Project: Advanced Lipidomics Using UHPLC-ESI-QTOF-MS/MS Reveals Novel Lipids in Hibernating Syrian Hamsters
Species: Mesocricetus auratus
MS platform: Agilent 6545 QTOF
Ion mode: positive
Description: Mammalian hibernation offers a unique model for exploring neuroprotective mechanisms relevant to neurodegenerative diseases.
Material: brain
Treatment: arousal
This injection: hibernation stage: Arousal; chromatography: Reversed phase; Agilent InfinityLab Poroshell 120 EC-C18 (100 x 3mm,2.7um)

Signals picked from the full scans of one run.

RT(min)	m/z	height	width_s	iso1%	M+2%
4.37	536.372	1.0e3	5	-	-
4.37	549.416	6.8e2	47	-	-
4.37	246.928	6.0e2	79	-	-
4.37	444.308	5.4e2	10	-	-
4.38	481.399	2.0e3	5	-	-
4.38	443.344	1.0e3	168	-	-
4.38	992.745	9.4e2	21	78	-
4.38	601.473	9.2e2	100	-	-
4.38	479.406	6.9e2	73	-	-
4.40	111.044	8.1e2	25	-	-
4.40	269.035	5.8e2	108	-	-
4.42	429.369	3.5e3	10	-	-
4.42	393.295	3.3e3	13	23	-
4.42	948.719	1.3e3	8	50	-
4.42	407.313	1.1e3	5	-	-
4.42	259.190	1.1e3	14	-	-
4.42	101.060	9.7e2	22	-	-
4.42	388.340	9.0e2	38	-	-
4.42	129.055	8.3e2	15	-	-
4.43	270.315	6.9e2	70	-	-
4.43	659.481	5.2e2	14	-	-
4.45	396.395	1.4e3	5	-	-
4.45	338.341	1.4e3	5	-	-
4.45	198.993	1.3e3	196	-	-
4.45	904.692	1.3e3	10	54	-
4.45	285.335	9.2e2	45	-	-
4.45	228.984	7.2e2	54	-	-
4.45	461.361	6.4e2	42	-	-
4.45	455.349	5.7e2	37	-	-
4.47	497.424	1.5e3	44	-	-
4.47	573.411	9.2e2	6	-	-
4.47	226.988	6.9e2	52	-	-
4.47	184.073	6.3e2	36	-	-
4.47	514.422	5.7e2	12	-	-
4.47	374.362	5.2e2	24	-	-
4.48	377.330	1.3e3	38	-	-
4.48	228.179	8.2e2	100	-	-
4.48	132.138	5.4e2	39	-	-
4.50	860.666	1.3e3	14	50	-
4.52	370.432	1.2e3	49	-	-
